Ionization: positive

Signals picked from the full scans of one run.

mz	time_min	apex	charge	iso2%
436.395	13.75	6.3e1	-	-
366.326	13.76	4.4e1	-	-
113.969	13.76	4.4e1	-	-
534.503	13.76	4.1e1	1	-
434.385	13.76	3.9e1	-	-
112.522	13.77	5.8e1	-	-
526.431	13.78	7.2e1	-	-
186.987	13.79	8.1e1	-	-
484.385	13.79	7.0e1	1	-
450.408	13.79	5.3e1	-	-
556.446	13.79	4.9e1	-	-
141.989	13.80	6.4e1	-	-
448.403	13.80	4.4e1	-	-
834.609	13.83	6.1e1	-	-
791.589	13.83	3.9e1	-	-
438.400	13.83	9.3e1	1	-
464.429	13.83	4.4e1	-	-
570.463	13.84	1.0e2	-	-
468.395	13.84	6.3e1	-	-
427.391	13.84	4.7e1	-	-
440.363	13.85	6.4e1	-	-
154.973	13.85	5.8e1	-	-
584.479	13.86	4.6e1	-	-
412.391	13.86	4.2e1	-	-
526.436	13.87	8.7e1	-	-
791.582	13.87	3.9e1	1	-
498.412	13.88	5.0e1	-	-
462.414	13.88	4.8e1	-	-
746.560	13.89	1.1e2	1	17
448.390	13.89	4.8e1	-	-
550.532	13.89	4.4e1	-	-
335.281	13.89	4.3e1	-	-
424.385	13.89	1.0e2	-	-
536.520	13.89	4.4e1	-	-
149.960	13.89	4.2e1	-	-
450.412	13.90	7.3e1	-	-
141.963	13.90	5.2e1	-	-
527.439	13.90	5.0e1	-	-
438.394	13.91	1.0e2	-	-
436.396	13.91	6.9e1	-	-
484.392	13.91	6.9e1	-	-
747.558	13.91	5.5e1	-	-
790.580	13.93	8.5e1	-	-
572.455	13.93	5.4e1	-	-
552.547	13.93	4.5e1	-	-
584.474	13.93	4.1e1	-	-
488.415	13.93	3.9e1	-	-
422.375	13.94	7.1e1	-	-
542.446	13.94	4.9e1	-	-
672.522	13.94	4.5e1	-	-
425.388	13.94	4.5e1	-	-
434.385	13.94	4.2e1	-	-
508.481	13.94	4.5e1	-	-
716.543	13.94	4.0e1	1	-
452.411	13.95	9.5e1	-	-
394.353	13.95	5.1e1	-	-
464.419	13.95	5.0e1	-	-
423.361	13.95	4.9e1	-	-
412.393	13.95	4.9e1	-	-
536.509	13.95	4.5e1	-	-
380.333	13.95	4.0e1	-	-
436.398	13.96	6.5e1	-	-
439.399	13.96	5.0e1	-	-
529.427	13.96	3.9e1	-	-
494.469	13.97	4.4e1	-	-
564.549	13.97	4.2e1	-	-
552.556	13.97	4.0e1	-	-
424.389	13.98	9.2e1	-	-
584.489	13.98	5.2e1	-	-
534.503	13.98	4.4e1	-	-
590.558	13.98	3.9e1	-	-
464.425	13.99	5.3e1	-	-
536.522	13.99	5.3e1	-	-
474.417	13.99	4.2e1	-	-
438.397	14.00	1.2e2	-	-
615.484	14.00	7.6e1	-	-
702.535	14.01	1.2e2	-	-
540.448	14.01	4.5e1	-	-
427.392	14.01	4.4e1	-	-
584.477	14.01	4.0e1	-	-
484.391	14.02	9.0e1	-	-
572.429	14.02	4.9e1	-	-
571.466	14.03	6.7e1	-	-
703.544	14.04	5.4e1	-	-
564.542	14.04	5.2e1	-	-
371.111	14.05	4.0e1	-	-
482.409	14.05	1.1e2	-	-
453.423	14.05	4.6e1	-	-
448.390	14.06	6.3e1	-	-
527.436	14.06	5.4e1	-	-
443.336	14.06	4.1e1	-	-
466.428	14.07	6.8e1	-	-
445.124	14.07	5.7e1	-	-
498.408	14.07	5.7e1	-	-
490.435	14.07	4.8e1	-	-
483.419	14.07	4.7e1	-	-
597.465	14.07	3.8e1	-	-
574.532	14.08	3.9e1	-	-
658.510	14.09	1.4e2	1	-
548.516	14.09	5.6e1	-	-
141.964	14.09	4.5e1	-	-
366.327	14.09	4.3e1	-	-
186.982	14.10	8.2e1	-	-
465.408	14.10	5.6e1	-	-
628.523	14.10	4.9e1	-	-
412.396	14.10	4.8e1	-	-
424.385	14.11	1.0e2	-	-
436.391	14.11	7.5e1	-	-
154.976	14.11	5.5e1	-	-
540.442	14.11	5.3e1	-	-
483.409	14.11	5.0e1	-	-
335.278	14.11	4.2e1	-	-
834.606	14.11	4.2e1	-	-
452.413	14.11	1.0e2	-	-
790.587	14.11	7.8e1	1	-
158.972	14.11	4.7e1	-	-
394.350	14.12	5.0e1	-	-
297.086	14.12	4.2e1	-	-
484.384	14.13	9.5e1	-	-
426.408	14.13	6.4e1	-	-
144.988	14.13	3.9e1	-	-
560.527	14.13	3.9e1	-	-
421.355	14.14	4.8e1	-	-
546.497	14.14	4.3e1	1	-
604.584	14.14	4.1e1	-	-
482.410	14.15	1.1e2	-	-
661.219	14.15	1.0e2	1	-
496.441	14.15	7.2e1	-	-
520.483	14.15	4.8e1	-	-
620.602	14.15	4.2e1	-	-
661.226	14.16	1.1e2	-	-
524.515	14.16	5.8e1	-	-
396.345	14.16	5.5e1	-	-
474.410	14.17	4.8e1	-	-
149.961	14.17	4.6e1	-	-
425.397	14.17	4.3e1	-	-
141.000	14.18	7.7e1	-	-
141.988	14.18	7.5e1	-	-
408.367	14.18	7.3e1	-	-
534.507	14.18	5.6e1	-	-
576.548	14.18	5.0e1	-	-
335.284	14.18	4.5e1	-	-
747.569	14.18	4.4e1	-	-
453.417	14.19	6.0e1	-	-
440.358	14.19	5.9e1	-	-
425.390	14.19	4.2e1	-	-
518.475	14.19	3.9e1	-	-
460.395	14.19	3.8e1	-	-
454.436	14.20	5.7e1	-	-
510.497	14.20	5.3e1	-	-
394.347	14.20	4.5e1	-	-
377.332	14.20	4.2e1	-	-
659.508	14.21	5.4e1	-	-
608.598	14.21	4.4e1	-	-
526.435	14.22	1.3e2	-	-
476.424	14.22	7.5e1	-	-
542.444	14.22	5.6e1	-	-
566.559	14.22	4.9e1	-	-
678.254	14.22	5.4e1	-	-
474.405	14.22	4.8e1	-	-
594.583	14.22	4.0e1	-	-
165.993	14.22	3.9e1	-	-
614.487	14.23	1.5e2	-	-
482.417	14.23	1.2e2	-	-
468.459	14.23	5.3e1	-	-
474.412	14.23	5.3e1	-	-
141.961	14.23	4.5e1	-	-
477.428	14.23	4.3e1	-	-
379.303	14.23	3.9e1	-	-
536.508	14.24	6.5e1	-	-
512.414	14.24	4.8e1	-	-
498.399	14.24	4.5e1	-	-
440.425	14.25	8.2e1	1	-
436.397	14.25	6.6e1	-	-
439.403	14.25	6.4e1	-	-
412.395	14.25	5.4e1	-	-
524.521	14.25	5.4e1	-	-
532.478	14.25	4.5e1	-	-
449.391	14.25	4.2e1	-	-
476.430	14.26	7.8e1	-	-
377.326	14.26	3.9e1	-	-
659.518	14.27	6.1e1	-	-
576.544	14.27	5.2e1	-	-
488.429	14.27	5.2e1	-	-
560.522	14.27	4.9e1	-	-
594.598	14.27	4.0e1	-	-
467.437	14.28	4.5e1	-	-
544.479	14.28	3.9e1	-	-
464.427	14.29	1.1e2	-	-
580.579	14.29	4.9e1	-	-
588.551	14.29	4.4e1	-	-
483.413	14.29	4.2e1	-	-
660.494	14.29	4.0e1	-	-
428.427	14.29	4.0e1	-	-
534.503	14.30	6.0e1	-	-
546.498	14.30	5.4e1	-	-
408.369	14.31	8.9e1	-	-
615.490	14.31	7.0e1	-	-
628.521	14.31	6.4e1	-	-
512.424	14.31	5.6e1	-	-
